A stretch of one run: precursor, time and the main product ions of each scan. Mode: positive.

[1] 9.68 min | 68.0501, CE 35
30-100%: [68.0502]
5-30%: [53.0029]
0-5%: [52.4613, 55.3987, 59.5949, 61.8733, 64.3245, 64.3616]

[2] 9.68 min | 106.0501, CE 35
30-100%: [88.0479]
5-30%: [70.0375, 87.0446, 87.0639, 89.0488, 89.0514]
0-5%: [60.0452, 69.0342, 69.0536, 90.0546]

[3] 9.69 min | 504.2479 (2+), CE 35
30-100%: [70.0658, 197.1032, 651.3212]
5-30%: [129.1024, 171.0766, 214.1302, 260.1240, 304.8686, 357.1767, 623.3248]

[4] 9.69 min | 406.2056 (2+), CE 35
30-100%: [70.0658, 86.0606, 187.1076, 427.2416]
5-30%: [84.0813, 171.0766, 197.1032, 357.1772, 455.2350, 625.3044]

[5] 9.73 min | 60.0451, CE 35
30-100%: [60.0452]
0-5%: [52.4032]

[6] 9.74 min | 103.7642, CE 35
30-100%: [87.0446]
5-30%: [69.0342, 86.0606]
0-5%: [68.0502]

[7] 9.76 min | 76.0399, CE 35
30-100%: [50.0044, 51.2501, 51.3411, 51.3739, 51.6937, 53.6325, 53.6436, 55.6252, 64.5518, 76.0400]

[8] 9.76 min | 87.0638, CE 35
30-100%: [69.0342]
5-30%: [68.0502, 70.0375]
0-5%: [53.0030]

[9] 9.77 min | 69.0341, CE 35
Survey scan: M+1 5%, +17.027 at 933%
30-100%: [69.0342]
5-30%: [53.0030, 53.9982]
0-5%: [51.7064, 58.7034, 64.4319]

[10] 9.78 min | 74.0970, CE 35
30-100%: [74.0971]
5-30%: [56.0503]
0-5%: [54.9071, 59.9066, 59.9087, 62.2694, 62.3751, 62.6372, 63.1599, 63.1677]

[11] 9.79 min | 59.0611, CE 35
30-100%: [59.0611]
0-5%: [58.0659, 58.9298]

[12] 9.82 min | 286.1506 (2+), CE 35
30-100%: [286.1509]
5-30%: [70.0658, 110.0716, 116.0709, 127.0868, 154.0612, 175.1190, 227.1025, 269.1245, 416.2250]

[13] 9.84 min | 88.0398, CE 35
30-100%: [70.0375]
5-30%: [69.0342, 70.0981, 73.0489, 73.0882, 83.0423]

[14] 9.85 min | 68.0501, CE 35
30-100%: [68.0502]
5-30%: [53.0030]
0-5%: [50.1829, 51.8400, 53.4923, 61.5337, 63.1162, 63.9559, 64.5452, 64.5960]

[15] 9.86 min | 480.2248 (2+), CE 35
30-100%: [70.0658, 86.0606, 101.0714, 129.0660, 129.1024, 171.0766, 173.0559, 186.1237, 299.1716, 588.2977]

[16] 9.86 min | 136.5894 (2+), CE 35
30-100%: [70.0658, 175.1190]
5-30%: [60.0564, 116.0709, 130.0976, 158.0925]
0-5%: [71.0692, 112.0874, 144.0657, 176.1224]

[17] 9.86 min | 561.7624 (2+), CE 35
30-100%: [86.0606, 171.0764, 260.1240, 329.1567, 357.1766, 432.2034, 766.3452, 767.3485]
5-30%: [268.1293, 499.2255]

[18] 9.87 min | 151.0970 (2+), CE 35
30-100%: [70.0658, 84.0813, 122.5867, 130.0864]
5-30%: [89.0602, 104.0711, 129.1024, 147.1128, 204.4166, 204.4264]

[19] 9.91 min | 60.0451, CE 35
30-100%: [59.0611, 60.0451]
5-30%: [60.0564]
0-5%: [59.7957, 60.0815]

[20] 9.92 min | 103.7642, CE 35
30-100%: [87.0446]
5-30%: [69.0342, 86.0606]
0-5%: [68.0502]

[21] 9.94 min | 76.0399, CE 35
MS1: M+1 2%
30-100%: [76.0399]
5-30%: [58.7736, 59.8191, 59.9760, 64.6295, 67.1150]
0-5%: [59.7959, 62.0784, 69.0602, 70.0722]

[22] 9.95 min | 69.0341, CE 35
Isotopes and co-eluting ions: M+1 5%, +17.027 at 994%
30-100%: [69.0342]
5-30%: [53.0030]
0-5%: [52.2889, 53.9982, 59.9039]

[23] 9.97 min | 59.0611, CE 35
30-100%: [59.0611]
0-5%: [58.0659, 59.0359, 59.0872]

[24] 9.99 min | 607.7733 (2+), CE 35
30-100%: [189.0870]
5-30%: [86.0606, 127.0867, 155.0815, 171.0766, 190.0906, 304.8695, 657.2928, 998.4633, 1026.4602]

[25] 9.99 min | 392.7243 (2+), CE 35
30-100%: [70.0658, 86.0969, 102.0553, 149.0234, 329.1935, 383.7196, 392.7245]
5-30%: [84.0450, 150.0266, 175.1188]

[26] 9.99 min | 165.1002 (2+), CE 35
30-100%: [70.0658, 136.5895, 175.1189]
5-30%: [60.0564, 116.0709, 127.0867, 137.0913, 158.0925, 176.1228, 272.1714]

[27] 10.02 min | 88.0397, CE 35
30-100%: [70.0375, 70.0657, 88.0400]
5-30%: [79.0729]

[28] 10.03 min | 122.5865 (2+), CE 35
30-100%: [70.0658, 84.0813]
5-30%: [130.0864]
0-5%: [67.0549, 71.0692, 77.0552, 85.0847, 105.0702, 147.1128, 153.1025]

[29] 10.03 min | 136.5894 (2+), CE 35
30-100%: [70.0658, 175.1190]
5-30%: [60.0564, 116.0709, 130.0977, 158.0925]
0-5%: [71.0691, 112.0873, 144.0655, 176.1225]

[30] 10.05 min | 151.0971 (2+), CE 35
30-100%: [70.0658, 84.0814, 122.5867, 130.0864, 147.1128]
5-30%: [127.0867, 129.1024, 244.1658]
0-5%: [71.0692, 123.0886]

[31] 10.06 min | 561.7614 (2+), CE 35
30-100%: [86.0606, 129.1024, 171.0765, 260.1241, 329.1572, 357.1768, 432.2032, 766.3467, 767.3497]
5-30%: [499.2251]

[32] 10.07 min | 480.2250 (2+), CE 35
30-100%: [70.0658, 86.0606, 101.0714, 129.0660, 129.1024, 186.1239, 189.0868, 299.1722, 574.2822]
5-30%: [155.0815]

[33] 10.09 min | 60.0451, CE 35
30-100%: [59.0611, 60.0451]
5-30%: [60.0564]
0-5%: [60.0815]

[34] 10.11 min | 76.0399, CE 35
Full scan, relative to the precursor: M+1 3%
30-100%: [76.0399]
5-30%: [59.7004, 67.1151, 69.8452, 72.8445]
0-5%: [51.8727, 64.4950, 67.1643, 70.3910, 72.7584]

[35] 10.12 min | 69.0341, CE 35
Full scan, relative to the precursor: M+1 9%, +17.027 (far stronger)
30-100%: [53.0030, 69.0342]
5-30%: [64.6592, 67.1939]
0-5%: [51.9997, 52.4271, 62.1041, 62.1922, 67.1993, 67.2604]

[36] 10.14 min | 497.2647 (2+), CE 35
30-100%: [70.0658, 497.2646]
5-30%: [112.0873, 127.0866, 129.1023, 155.0815, 169.1083, 175.1190, 255.1448, 329.1929]

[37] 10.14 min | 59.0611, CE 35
30-100%: [59.0611]

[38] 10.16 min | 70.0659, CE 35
30-100%: [70.0658]
0-5%: [53.0030, 60.0193, 68.0502]

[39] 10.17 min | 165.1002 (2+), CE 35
30-100%: [70.0658, 136.5895, 175.1190]
5-30%: [60.0564, 116.0709, 127.0868, 137.0916, 158.0923, 176.1224, 272.1715]

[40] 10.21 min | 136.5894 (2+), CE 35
30-100%: [70.0658, 175.1190]
5-30%: [60.0564, 116.0708, 130.0976, 158.0924]
0-5%: [71.0691, 112.0870, 144.0657, 176.1224]

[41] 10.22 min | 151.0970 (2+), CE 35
30-100%: [70.0658, 84.0813, 122.5865, 130.0863, 147.1128]
5-30%: [127.0865, 129.1025, 244.1655]
0-5%: [123.0882, 131.0898]

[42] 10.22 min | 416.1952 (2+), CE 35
30-100%: [70.0658, 102.0553, 129.0659, 129.1023, 186.1237, 244.1655, 318.1293]
5-30%: [84.0813, 86.0606, 173.0557]

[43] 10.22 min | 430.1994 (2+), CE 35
30-100%: [70.0658, 129.1024, 187.1078, 430.2047]
5-30%: [86.0606, 102.0554, 127.0866, 159.0762, 187.0712, 212.0952]

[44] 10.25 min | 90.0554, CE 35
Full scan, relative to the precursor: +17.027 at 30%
30-100%: [72.0450, 72.0814]
5-30%: [69.9796, 90.0554]

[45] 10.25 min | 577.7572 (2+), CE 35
30-100%: [86.0606, 171.0764, 217.0822, 229.1183, 513.7278, 514.2277, 798.3381]
5-30%: [127.0868, 244.0926, 448.2000]

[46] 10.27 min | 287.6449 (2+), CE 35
30-100%: [70.0658, 127.0867, 128.0708]
5-30%: [84.0813, 129.1023, 145.0971, 202.5732, 243.1340, 244.1656, 304.8740]

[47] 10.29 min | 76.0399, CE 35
30-100%: [76.0400]
5-30%: [64.4916, 64.5102, 64.5283, 64.5623, 67.0955, 67.1035, 72.7636, 72.8017, 72.8766]

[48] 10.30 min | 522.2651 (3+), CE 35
30-100%: [143.1179, 147.0763, 171.0764, 540.7629, 625.8142, 626.3159, 695.8611, 697.8421, 698.3391, 709.8591]

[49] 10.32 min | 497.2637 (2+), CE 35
30-100%: [70.0658, 497.2651]
5-30%: [129.1023, 155.0815, 169.1084, 171.0762, 175.1191, 255.1450, 329.1933, 488.7524]

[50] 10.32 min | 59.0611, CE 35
30-100%: [59.0611]

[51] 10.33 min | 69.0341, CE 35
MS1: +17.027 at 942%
30-100%: [69.0342]
5-30%: [53.0030, 53.0284, 61.7855, 64.6658, 65.6770, 67.0363, 67.1817, 67.2309, 67.3651]

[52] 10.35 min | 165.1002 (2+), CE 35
30-100%: [70.0658, 136.5895, 175.1190]
5-30%: [60.0564, 116.0709, 120.0810, 137.0915, 158.0922, 176.1224, 272.1718]

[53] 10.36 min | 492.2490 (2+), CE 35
30-100%: [70.0658, 84.0814, 129.1023, 492.2487]
5-30%: [127.0865, 175.1189, 203.2059, 304.8791, 329.1923, 483.7346]

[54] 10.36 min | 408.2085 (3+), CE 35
30-100%: [175.1191, 408.2090]
5-30%: [127.0869, 187.1080, 202.6235, 246.1560, 288.1670, 300.1668, 372.1876, 628.2670]

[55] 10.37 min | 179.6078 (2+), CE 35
30-100%: [70.0658, 84.0814, 89.0603, 107.0706, 129.1025, 144.0658, 151.0974, 162.0763, 162.0846, 204.1345]

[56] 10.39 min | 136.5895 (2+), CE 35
30-100%: [70.0658, 175.1189]
5-30%: [60.0564, 116.0708, 130.0976, 158.0923]
0-5%: [67.1524, 71.0692, 112.0871, 144.0654]

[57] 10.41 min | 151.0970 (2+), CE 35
30-100%: [70.0658, 84.0814, 122.5868, 130.0864]
5-30%: [55.5575, 89.0603, 104.0533, 129.1022, 133.0319, 147.1127]

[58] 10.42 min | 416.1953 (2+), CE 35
30-100%: [70.0658, 84.0814, 102.0553, 129.1024, 186.1237, 244.1656, 286.1500]
5-30%: [84.0450, 86.0606, 318.1296]

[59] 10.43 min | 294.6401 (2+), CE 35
30-100%: [70.0658, 86.0607, 101.0713, 175.1191, 230.6111, 347.1678]
5-30%: [84.0814, 129.0659, 290.1454, 460.2152]

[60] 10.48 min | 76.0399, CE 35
30-100%: [51.7530, 53.4432, 53.5535, 55.4887, 57.6039, 59.7909, 59.8050, 64.5222, 69.6702, 76.0398]

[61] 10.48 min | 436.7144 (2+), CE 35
30-100%: [70.0658, 84.0814, 129.1025, 436.7142]
5-30%: [127.0869, 147.1130, 169.0971, 244.1658, 372.2246, 501.2037]

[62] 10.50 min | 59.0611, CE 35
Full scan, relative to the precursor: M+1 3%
30-100%: [59.0611]

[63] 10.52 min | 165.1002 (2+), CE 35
30-100%: [70.0658, 136.5895, 175.1189]
5-30%: [60.0564, 116.0708, 120.0810, 127.0869, 158.0923, 176.1226, 272.1714]

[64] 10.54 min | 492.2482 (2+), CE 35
30-100%: [84.0813, 129.1024, 492.2489]
5-30%: [70.0658, 155.0816, 175.1189, 255.1454, 329.1934, 669.3306, 855.3931]

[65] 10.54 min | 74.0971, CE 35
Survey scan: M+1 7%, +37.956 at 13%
30-100%: [74.0971]
5-30%: [56.0503]
0-5%: [50.9882, 57.0342, 64.8496, 66.9919, 67.1103, 67.3240, 70.0408, 70.1077]

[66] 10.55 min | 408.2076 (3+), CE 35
30-100%: [175.1190, 408.2087]
5-30%: [127.0868, 129.1024, 155.0815, 232.1406, 246.1561, 288.1668, 372.1875, 390.1986]

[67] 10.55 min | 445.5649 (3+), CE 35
30-100%: [104.0710, 127.0868, 129.1024, 152.0567, 155.0815, 314.1094, 590.8060, 591.3083]
5-30%: [194.0675, 212.0951]

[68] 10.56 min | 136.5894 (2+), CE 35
30-100%: [70.0658, 175.1189]
5-30%: [60.0564, 71.0691, 91.0549, 116.0708, 119.0492, 130.0976, 158.0924]
0-5%: [205.8369]

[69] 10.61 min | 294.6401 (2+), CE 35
30-100%: [70.0658, 86.0606, 101.0713, 132.0656, 175.1190, 230.6110, 347.1674]
5-30%: [84.0813, 231.1126, 290.1452]

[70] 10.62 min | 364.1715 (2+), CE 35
30-100%: [70.0658]
5-30%: [70.0294, 84.0813, 129.1025, 171.0766, 205.5554, 229.1182, 329.1570, 499.2255, 500.2292]

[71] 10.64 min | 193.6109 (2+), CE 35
30-100%: [70.0658, 72.0814, 123.0112, 165.1002, 232.1403, 329.1930]
5-30%: [127.0867, 135.0441, 215.1136, 254.1607]

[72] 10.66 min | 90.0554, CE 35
30-100%: [72.0451, 72.0814]
5-30%: [67.0399, 69.9451, 90.0557]

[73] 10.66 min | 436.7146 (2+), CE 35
30-100%: [70.0658, 84.0813, 129.1022, 436.7140, 501.2052]
5-30%: [127.0868, 244.1651, 329.1575, 350.6901, 372.2238]

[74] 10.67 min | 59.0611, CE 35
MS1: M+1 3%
30-100%: [59.0611]
0-5%: [59.0349, 59.0866]

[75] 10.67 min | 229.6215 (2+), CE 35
30-100%: [70.0658, 84.0449, 96.0450, 121.0651, 130.0501, 136.5894, 175.1190, 272.1714]
5-30%: [86.0606, 165.1003]

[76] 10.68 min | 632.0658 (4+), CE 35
30-100%: [268.1288, 539.9481, 627.3335, 675.8589, 676.3611, 730.3846, 760.8932, 761.3963, 908.4155]
5-30%: [704.3688]

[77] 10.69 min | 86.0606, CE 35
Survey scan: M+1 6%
30-100%: [69.0342, 86.0606]
5-30%: [68.0502]
0-5%: [53.0029, 70.0374]

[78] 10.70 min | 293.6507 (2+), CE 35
30-100%: [86.0606, 132.0656, 160.0604]
5-30%: [70.0658, 114.0551, 197.1032, 258.1334, 276.1439, 427.2404, 455.2356]

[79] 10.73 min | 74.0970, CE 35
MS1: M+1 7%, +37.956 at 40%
30-100%: [74.0970]
5-30%: [56.0502]
0-5%: [50.1977, 51.0788, 57.0342, 59.7129, 59.7871, 62.0653, 67.0041]

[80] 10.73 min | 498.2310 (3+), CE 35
30-100%: [110.0715, 129.1024, 186.1238, 618.2903, 628.3041, 629.3063, 711.3224, 926.4697]
5-30%: [155.0814, 711.8233]

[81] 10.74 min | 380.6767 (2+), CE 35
30-100%: [70.0658, 84.0813, 129.1023, 141.0658, 159.0763, 187.0717, 199.1077, 296.1605, 318.1297, 344.1808]

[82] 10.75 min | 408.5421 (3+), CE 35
30-100%: [127.0867, 129.1022, 155.0815, 175.1190, 185.0915, 232.1404, 246.1554, 288.1664]
5-30%: [313.1390, 347.1678]

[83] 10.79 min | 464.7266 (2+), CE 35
30-100%: [70.0658, 86.0605, 129.1023, 141.0658, 159.0765, 371.6956, 372.1966]
5-30%: [84.0814, 187.0715, 457.2876]

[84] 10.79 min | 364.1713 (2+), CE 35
30-100%: [70.0658, 152.0565, 499.2252]
5-30%: [70.0294, 84.0812, 86.0605, 129.1023, 229.1182, 298.6426, 384.1988]

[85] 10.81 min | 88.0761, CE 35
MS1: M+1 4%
30-100%: [88.0762]
0-5%: [70.0658, 72.0450, 77.0626]

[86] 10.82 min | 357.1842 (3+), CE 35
30-100%: [84.0814, 127.0868, 129.1024, 186.1240, 232.1405, 314.4977, 339.3456, 347.1682, 422.7176, 628.3061]

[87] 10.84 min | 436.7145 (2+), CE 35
30-100%: [70.0658, 84.0813, 436.7143]
5-30%: [129.1022, 203.5504, 244.1655, 350.6913, 372.2234, 501.2036, 629.2628]

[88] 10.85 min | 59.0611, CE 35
30-100%: [59.0611]

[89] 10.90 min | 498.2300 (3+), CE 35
30-100%: [110.0717, 129.1024, 628.3047, 629.3079, 926.4695]
5-30%: [129.0659, 186.1236, 203.2504, 711.3233, 927.4680]

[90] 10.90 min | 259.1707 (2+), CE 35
30-100%: [84.0814, 129.1022]
5-30%: [70.0658, 84.0450, 86.0970, 147.1129, 195.1132, 199.0715, 223.1075, 241.1178]

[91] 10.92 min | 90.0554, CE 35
30-100%: [72.0451, 72.0814]
5-30%: [56.0771, 90.0558]

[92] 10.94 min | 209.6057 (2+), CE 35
30-100%: [70.0658, 84.0450, 164.0706, 172.0899, 181.0970, 204.2290, 232.1402, 303.1777, 304.8760, 361.1832]

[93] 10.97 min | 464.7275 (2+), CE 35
30-100%: [86.0605, 141.0658, 159.0764, 371.6954, 372.1968, 457.2877]
5-30%: [129.1023, 187.0713, 329.1928, 742.3832]

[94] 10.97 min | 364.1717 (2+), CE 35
30-100%: [70.0658, 499.2261]
5-30%: [84.0813, 86.0607, 129.1026, 152.0566, 229.1187, 298.6432, 304.8773, 384.1991]

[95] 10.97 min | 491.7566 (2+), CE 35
30-100%: [70.0658, 84.0814, 129.1024, 491.7575]
5-30%: [127.0869, 155.0815, 483.2449, 668.3485, 854.4123, 855.4098]

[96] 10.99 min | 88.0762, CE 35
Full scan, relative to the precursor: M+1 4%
30-100%: [88.0762]
0-5%: [69.9480, 70.0658, 72.0450, 72.9812]

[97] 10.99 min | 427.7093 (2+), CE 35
30-100%: [70.0658, 84.0814, 129.1024, 136.0618, 248.1126, 410.1662, 427.7088]
5-30%: [182.0813, 230.1022, 483.1952]

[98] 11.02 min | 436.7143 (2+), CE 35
30-100%: [70.0658, 84.0813, 436.7146]
5-30%: [127.0867, 129.1025, 244.1657, 329.1568, 350.6898, 372.2236, 501.2050]

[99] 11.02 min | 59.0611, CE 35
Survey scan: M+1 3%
30-100%: [59.0611]
0-5%: [59.0301]

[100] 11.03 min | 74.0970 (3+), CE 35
30-100%: [74.0971]
5-30%: [56.0503]
0-5%: [61.8996, 61.9613, 67.0195, 69.7097, 69.7258, 70.5187, 79.1643, 207.0128]

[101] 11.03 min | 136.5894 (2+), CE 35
30-100%: [70.0658]
5-30%: [57.1676, 59.7122, 59.7513, 59.8001, 91.0547, 151.6900, 167.4364, 175.1191, 209.1617]

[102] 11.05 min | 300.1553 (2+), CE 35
30-100%: [70.0658, 129.1024]
5-30%: [84.0813, 102.0555, 112.0873, 136.0618, 175.1187, 226.1553, 329.1927, 502.2500]

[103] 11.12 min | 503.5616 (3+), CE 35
30-100%: [110.0716, 129.0661, 129.1023, 171.0764, 304.8703, 626.2883, 644.2974, 719.3212, 942.4614, 943.4611]

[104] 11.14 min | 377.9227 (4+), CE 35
30-100%: [110.0715, 127.0389, 129.0184, 129.1025, 141.0658, 159.0764, 175.1189, 185.0807, 644.2995, 942.4619]

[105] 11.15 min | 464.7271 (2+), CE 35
30-100%: [86.0605, 141.0658, 159.0764, 371.6954, 372.1969, 457.2876]
5-30%: [129.1023, 143.0814, 187.0713, 329.1926]

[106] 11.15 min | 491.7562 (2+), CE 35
30-100%: [84.0813, 129.1023, 491.7564]
5-30%: [70.0658, 115.0868, 226.1183, 255.1448, 483.2444, 668.3444, 854.4099]

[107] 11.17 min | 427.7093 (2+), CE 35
30-100%: [70.0658, 84.0813, 129.1024, 427.7096, 483.1945]
5-30%: [136.0619, 225.0870, 244.1661, 248.1128, 611.2535]

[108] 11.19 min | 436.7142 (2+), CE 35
30-100%: [70.0658, 84.0813, 129.1024, 436.7144]
5-30%: [244.1656, 329.1565, 350.6900, 372.2242, 501.2055, 629.2641]

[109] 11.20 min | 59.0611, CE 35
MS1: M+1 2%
30-100%: [59.0611]

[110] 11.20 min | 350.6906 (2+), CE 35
30-100%: [70.0658, 84.0812, 129.1024, 329.1563, 350.6901]
5-30%: [110.0714, 244.1656, 304.8709, 457.2150, 506.3745]

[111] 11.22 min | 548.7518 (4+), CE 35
30-100%: [155.0815, 171.0764, 628.3048, 679.9803]
5-30%: [186.1236, 314.6560, 396.2235, 629.3064, 680.3069, 680.6443]

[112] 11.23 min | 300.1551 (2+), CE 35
30-100%: [70.0658, 129.1023]
5-30%: [84.0814, 89.0601, 203.6235, 226.1547, 304.8606, 304.8808, 329.1930, 502.2496]

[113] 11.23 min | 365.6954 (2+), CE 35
30-100%: [84.0813, 129.1023, 329.1931, 356.6906]
5-30%: [60.0451, 70.0658, 175.1189, 272.1716, 282.1446, 357.1921]

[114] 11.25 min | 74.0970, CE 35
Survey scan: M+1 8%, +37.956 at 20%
30-100%: [74.0971]
5-30%: [56.0503]
0-5%: [57.0310, 57.0343, 57.4868, 66.9210]

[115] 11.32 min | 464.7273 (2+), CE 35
30-100%: [86.0606, 141.0658, 159.0764, 371.6955, 372.1971, 457.2878]
5-30%: [129.1023, 143.0815, 187.0714, 329.1930]

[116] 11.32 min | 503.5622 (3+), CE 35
30-100%: [110.0715, 129.0659, 129.1024, 156.0769, 171.0764, 626.7886, 644.3005, 719.3213, 942.4619, 943.4631]

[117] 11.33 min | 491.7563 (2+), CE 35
30-100%: [84.0813, 129.1023, 491.7567]
5-30%: [70.0658, 115.0868, 255.1451, 483.2453, 668.3457, 854.4105, 855.4163]

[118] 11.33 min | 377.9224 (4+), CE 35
30-100%: [110.0715, 129.0184, 129.1025, 159.0764, 175.1192, 185.0812, 322.6529, 626.2893, 644.2990, 942.4691]

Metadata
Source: Bacteroides fragilis
Mass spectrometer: Thermo Q-Exactive HF
Method: HILIC-HRMS
Material: microbial cells
Strain: ATCC 25285
Time: 24 h
Treatment: 13C-labelled inulin tracer
Run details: sample source: Bacteroides fragilis cells
Project: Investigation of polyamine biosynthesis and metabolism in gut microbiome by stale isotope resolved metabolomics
